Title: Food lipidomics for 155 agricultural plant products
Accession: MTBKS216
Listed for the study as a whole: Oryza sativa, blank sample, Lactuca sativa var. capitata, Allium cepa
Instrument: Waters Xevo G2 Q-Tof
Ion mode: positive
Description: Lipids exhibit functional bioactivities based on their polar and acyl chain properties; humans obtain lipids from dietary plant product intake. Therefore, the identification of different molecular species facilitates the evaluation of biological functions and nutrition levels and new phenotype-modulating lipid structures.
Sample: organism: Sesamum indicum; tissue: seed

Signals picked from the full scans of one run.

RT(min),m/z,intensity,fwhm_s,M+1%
1.90,199.173,9.0e2,4,-
1.90,424.364,8.2e2,3,-
1.92,299.258,5.4e2,2,-
1.92,523.370,5.2e2,4,-
1.92,119.090,3.6e2,6,-
1.93,283.267,3.8e2,2,-
1.94,142.936,6.4e2,2,-
1.94,391.282,1.2e3,2,-
1.94,251.188,6.8e2,8,-
1.94,380.338,5.6e2,1,-
1.94,289.275,5.3e2,3,-
1.94,281.251,3.9e2,6,-
1.95,121.123,4.6e2,14,-
1.95,139.051,3.6e2,5,-
1.95,149.022,8.1e2,9,-
1.95,267.150,4.4e2,5,-
1.96,454.291,1.6e3,2,-
1.96,228.195,1.3e3,3,-
1.96,177.054,4.0e2,2,-
1.96,346.273,3.9e2,4,-
1.96,304.252,3.8e2,1,-
1.96,380.328,3.6e2,2,-
1.96,179.068,7.0e2,7,-
1.96,135.102,6.3e2,2,-
1.97,476.264,4.6e2,1,-
1.97,293.244,4.2e2,2,-
1.97,391.288,5.9e2,2,-
1.97,103.952,5.4e2,3,-
1.97,102.089,1.0e3,2,-
1.97,179.070,5.3e2,3,-
1.98,198.155,3.8e2,3,-
1.98,279.159,1.0e3,2,-
1.98,193.143,4.4e2,3,-
1.98,219.175,3.7e2,3,-
1.99,139.038,9.2e2,2,-
1.99,149.028,5.5e2,2,-
1.99,405.264,4.4e2,5,-
1.99,564.377,4.0e2,3,-
1.99,327.254,3.7e2,5,-
2.00,139.048,5.8e2,5,-
2.00,193.146,5.6e2,14,-
2.00,419.326,4.2e2,3,-
2.01,172.134,1.3e3,4,-
2.01,482.408,3.6e2,6,-
2.02,544.343,7.1e2,5,-
2.02,199.165,6.8e2,6,-
2.02,374.290,6.5e2,4,-
2.02,405.259,4.1e2,5,-
2.03,391.287,8.1e2,3,-
2.03,289.266,7.0e2,3,-
2.03,107.069,3.8e2,4,-
2.05,151.094,9.9e2,6,-
2.05,103.955,7.8e2,10,-
2.05,570.454,4.7e2,4,-
2.05,329.278,3.7e2,5,-
2.05,188.953,1.6e3,4,-
2.05,251.183,1.4e3,11,-
2.05,149.023,1.0e3,3,-
2.05,195.119,6.4e2,5,-
2.05,105.952,4.1e2,5,-
2.06,129.101,1.3e3,6,-
2.06,283.263,7.7e2,3,-
2.06,139.044,3.9e2,6,-
2.07,463.135,5.7e2,1,-
2.07,179.072,5.6e2,2,-
2.07,293.176,3.8e2,1,-
2.07,255.228,3.6e2,1,-
2.07,281.246,9.2e2,3,-
2.07,299.264,5.5e2,2,-
2.07,103.957,5.4e2,2,-
2.08,309.238,4.7e2,4,-
2.08,321.234,4.4e2,2,-
2.08,228.196,1.2e3,6,-
2.08,391.283,1.1e3,2,-
2.08,193.141,5.8e2,2,-
2.08,472.402,4.8e2,2,-
2.08,117.091,3.8e2,7,-
2.08,352.324,3.7e2,2,-
2.08,215.028,3.6e2,2,-
2.09,156.112,6.3e2,1,-
2.09,105.954,5.4e2,1,-
2.09,121.124,4.5e2,11,-
2.09,335.228,3.6e2,5,-
2.10,289.275,4.7e2,2,-
2.10,523.355,3.7e2,2,-
2.11,258.118,4.1e2,2,-
2.11,139.043,8.3e2,1,-
2.11,281.250,5.9e2,6,-
2.11,428.334,4.5e2,3,-
2.11,319.288,3.7e2,4,-
2.12,270.242,7.7e2,1,-
2.12,422.290,4.2e2,10,-
2.12,324.291,8.0e2,3,-
2.12,179.069,5.8e2,2,-
2.12,275.256,4.6e2,5,-
2.12,142.937,3.6e2,2,-
2.12,242.211,5.5e2,2,-
2.12,328.265,5.5e2,2,-
2.12,312.361,4.8e2,4,-
2.13,405.256,3.9e2,8,-
